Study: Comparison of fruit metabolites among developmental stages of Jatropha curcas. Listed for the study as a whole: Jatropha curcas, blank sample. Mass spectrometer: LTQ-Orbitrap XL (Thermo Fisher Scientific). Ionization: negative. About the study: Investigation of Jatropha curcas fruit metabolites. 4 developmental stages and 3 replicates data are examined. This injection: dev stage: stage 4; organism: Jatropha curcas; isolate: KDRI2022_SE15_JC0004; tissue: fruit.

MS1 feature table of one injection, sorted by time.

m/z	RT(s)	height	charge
277.216	2446	2.5e5	1
549.282	2448	6.0e5	1
733.274	2448	5.3e5	1
576.300	2448	1.5e5	-
1073.623	2448	1.5e5	1
627.298	2450	7.8e4	-
416.088	2459	1.2e5	-
430.972	2462	9.5e4	-
494.968	2464	1.3e5	-
529.167	2475	9.5e4	-
699.378	2476	2.0e5	1
661.399	2476	7.2e4	-
476.277	2480	4.9e5	1
1320.650	2480	2.1e5	-
381.230	2482	1.5e5	-
255.232	2482	1.3e5	-
862.414	2485	3.2e5	1
549.282	2485	2.0e5	1
733.274	2485	1.8e5	1
513.305	2485	8.7e4	1
277.216	2487	1.1e5	-
997.583	2487	8.2e4	1
291.196	2494	7.5e4	-
562.313	2498	2.3e5	1
311.222	2498	1.6e5	-
293.211	2507	5.7e5	1
877.329	2507	1.5e5	-
409.235	2522	3.9e5	-
577.267	2524	9.0e4	-
410.238	2528	8.6e4	-
309.206	2531	2.0e5	1
833.356	2531	1.5e5	-
291.196	2531	8.6e4	-
519.271	2538	8.2e4	-
208.063	2540	2.2e5	-
199.042	2542	7.3e4	-
199.045	2549	7.7e4	-
485.274	2560	6.8e5	1
788.377	2560	1.5e5	1
475.245	2560	1.1e5	-
659.237	2561	7.9e4	-
474.261	2568	1.0e5	1
1099.677	2574	8.7e4	-
485.274	2583	1.0e5	-
1052.287	2584	1.2e5	-
529.300	2584	7.8e4	-
304.112	2588	4.2e5	-
1051.283	2590	2.0e5	-
266.964	2590	8.2e4	-
222.956	2591	6.5e5	-
1322.647	2591	1.3e5	-
264.967	2591	1.3e5	-
775.547	2595	4.5e5	-
683.463	2598	2.3e5	-
199.039	2598	7.3e4	-
1321.645	2600	2.0e5	-
735.289	2604	8.0e4	-
864.429	2606	1.6e5	1
551.297	2606	1.3e5	-
291.196	2607	8.1e4	-
305.115	2607	7.7e4	-
209.055	2613	1.0e5	-
295.227	2639	1.1e5	-
561.326	2644	2.4e5	1
375.292	2644	1.5e5	-
425.256	2646	1.2e5	1
678.395	2646	9.0e4	-
544.964	2646	7.9e4	-
595.287	2648	2.2e5	1
751.538	2648	1.2e5	-
199.038	2648	7.9e4	-
452.277	2652	2.2e5	1
739.526	2653	1.4e5	-
1319.646	2662	2.5e5	-
1448.786	2666	3.7e5	-
444.921	2666	8.6e4	-
699.205	2669	1.4e5	-
381.263	2685	9.1e4	-
684.467	2692	9.8e4	-
435.250	2697	2.5e5	-
483.271	2705	1.3e5	1
758.343	2705	9.3e4	-
867.432	2706	1.4e5	1
738.292	2706	7.9e4	-
554.300	2708	7.7e4	-
962.495	2710	2.7e5	-
1323.648	2713	7.3e4	1
297.152	2715	1.7e5	-
487.290	2717	1.0e5	-
776.550	2720	2.2e5	-
579.282	2722	2.7e5	1
750.535	2729	4.8e5	-
119.035	2729	9.5e4	-
505.255	2731	1.3e5	-
1095.472	2747	1.8e5	1
907.725	2749	1.3e5	1
469.282	2750	8.6e4	-
199.033	2756	7.3e4	-
577.524	2758	7.9e4	-
992.685	2759	8.3e4	-
497.134	2770	1.1e5	-
323.171	2772	2.1e5	1
163.957	2772	1.7e5	-
277.165	2772	1.3e5	-
499.131	2772	9.9e4	-
626.273	2773	9.6e4	-
199.037	2789	7.8e4	-
653.184	2796	1.6e5	-
1263.550	2796	9.0e4	-
1073.797	2798	1.5e5	1
152.995	2800	7.2e5	-
863.445	2800	4.7e5	1
1181.758	2800	1.0e5	1
1261.544	2802	3.0e5	1
611.282	2802	7.8e4	-
651.188	2803	2.6e5	1
297.152	2809	1.4e5	-
199.039	2809	7.3e4	-
530.965	2824	7.7e4	-
594.961	2826	1.2e5	-
963.499	2830	1.7e5	1
1050.290	2835	1.5e5	-
564.329	2839	1.3e5	-
199.037	2847	7.4e4	-
715.220	2853	1.0e5	-
1049.287	2874	3.0e5	-
435.250	2885	8.0e4	-
199.034	2895	7.3e4	-
780.327	2902	1.6e5	1
866.298	2906	1.1e5	-
199.035	2908	7.9e4	-
161.960	2911	2.6e5	-
867.290	2911	8.8e4	-
1450.792	2913	1.8e5	1
1135.654	2913	1.3e5	-
199.037	2920	7.2e4	-
720.195	2925	7.6e4	-
1136.658	2939	7.3e4	-
199.035	2941	7.9e4	-
311.168	2946	5.1e5	1
953.746	2950	8.0e4	1
555.282	2959	5.2e5	-
556.286	2964	1.4e5	-
1139.499	2978	1.1e5	1
951.751	2980	2.0e5	1
590.052	2980	9.1e4	-
577.165	2982	7.4e4	-
1025.770	2984	1.1e5	-
865.294	2989	2.9e5	-
699.217	2998	9.0e4	-
728.270	3001	7.5e4	-
613.226	3007	9.5e4	-
1393.112	3017	1.1e5	-
513.301	3019	1.6e5	-
690.575	3019	1.2e5	-
439.282	3021	3.1e5	1
453.270	3021	2.0e5	-
993.688	3021	1.3e5	-
756.372	3021	1.2e5	-
449.311	3021	9.8e4	-
549.256	3021	9.3e4	1
623.274	3023	1.4e5	1
416.088	3023	1.2e5	-
199.034	3026	7.6e4	-
719.191	3033	2.1e5	-
1392.110	3033	1.1e5	-
939.564	3053	7.4e4	-
681.552	3055	1.3e5	-
325.183	3064	7.9e4	-
467.213	3066	7.5e4	-
755.378	3068	7.7e4	-
1058.480	3069	7.5e4	-
1183.525	3075	7.9e4	-
996.781	3076	1.1e5	-
995.777	3082	1.6e5	-
445.238	3082	7.7e4	-
199.038	3093	7.5e4	-
706.573	3098	7.8e4	-
826.587	3100	1.4e5	-
723.551	3105	4.7e5	-
311.168	3105	2.3e5	1
1036.838	3105	1.7e5	-
443.241	3105	1.7e5	-
755.525	3105	7.9e4	-
495.345	3105	7.9e4	-
939.565	3109	8.1e4	-
754.565	3113	3.4e5	-
724.555	3116	1.9e5	1
753.579	3116	1.3e5	-
1033.840	3116	8.4e4	-
573.321	3116	8.1e4	-
852.604	3118	1.1e5	-
993.679	3120	1.9e5	-
755.571	3122	8.3e4	-
780.592	3124	7.7e4	-
994.682	3125	7.7e4	-
825.584	3127	2.8e5	-
680.548	3129	5.1e5	-
779.588	3129	3.0e5	-
1035.835	3129	2.1e5	-
827.580	3129	1.2e5	-
199.045	3131	7.8e4	-
1321.128	3133	7.7e4	-
778.585	3140	6.5e5	-
322.122	3140	2.3e5	-
1181.434	3145	1.2e5	-
939.563	3145	9.0e4	-
779.560	3147	3.0e5	-
397.225	3149	5.6e5	1
927.285	3149	1.0e5	-
765.554	3153	8.1e4	-
199.046	3155	7.5e4	-
865.547	3160	1.2e5	-
895.580	3160	1.1e5	-
1109.854	3160	1.1e5	-
681.539	3160	7.4e4	-
1009.577	3162	1.4e5	-
705.541	3162	8.1e4	-
199.049	3171	7.4e4	-
577.390	3176	8.0e4	-
1140.719	3182	1.1e5	-
939.551	3184	1.1e5	-
641.554	3185	8.5e4	-
1284.149	3191	9.3e4	-
1424.142	3191	7.5e4	-
725.547	3191	7.4e4	-
1139.719	3198	1.8e5	-
1360.172	3198	1.1e5	-
199.052	3198	7.2e4	-
753.579	3202	1.0e5	-
441.251	3207	1.7e5	-
940.554	3216	8.6e4	-
199.056	3224	7.4e4	-
1423.140	3231	1.2e5	-
1011.573	3231	1.1e5	-
865.531	3240	1.6e5	-
1358.168	3240	1.4e5	-
717.583	3240	7.7e4	-
1350.123	3247	1.1e5	-
863.555	3249	8.5e4	-
992.686	3251	5.5e5	-
1349.122	3253	1.8e5	-
199.054	3253	7.5e4	-
780.563	3258	1.5e5	1
293.178	3264	6.5e5	1
939.564	3267	8.1e4	-
935.756	3269	8.7e4	1
1037.814	3278	7.3e4	-
1067.699	3298	1.6e5	-
1124.665	3304	1.1e5	-
990.833	3304	8.7e4	-
822.563	3305	7.7e4	-
886.553	3305	7.3e4	1
1068.656	3307	1.3e5	-
753.579	3307	1.2e5	-
989.831	3309	1.2e5	-
939.564	3311	9.0e4	-
641.554	3313	8.3e4	-
1198.683	3322	9.7e4	-
821.561	3324	1.3e5	-
999.860	3326	2.1e5	-
1285.150	3326	8.6e4	-
1359.170	3327	1.6e5	-
829.543	3327	9.9e4	-
885.551	3327	8.8e4	-
199.064	3327	7.6e4	-
936.561	3329	4.7e5	-
1125.667	3329	8.4e4	-
938.558	3331	3.2e5	-
1069.659	3335	1.0e5	-
939.551	3336	1.2e5	-
1181.434	3338	9.8e4	-
199.067	3340	7.3e4	-
1303.966	3342	2.1e5	-
1422.138	3349	1.0e5	-
1066.703	3355	3.7e5	-
864.539	3360	5.7e5	-
1010.579	3362	8.6e4	-
866.536	3364	1.1e5	-
1304.968	3371	1.3e5	-
1199.686	3373	9.6e4	-
828.583	3373	9.0e4	-
1302.963	3375	2.5e5	-
725.547	3376	1.1e5	-
903.562	3378	9.3e4	-
1142.675	3382	1.1e5	-
863.555	3402	8.8e4	-
1138.717	3406	2.2e5	-
1000.863	3406	1.5e5	-
1348.119	3407	1.9e5	-
1110.856	3407	7.5e4	-
937.554	3411	5.1e5	-
835.613	3415	6.1e5	-
689.570	3415	2.7e5	-
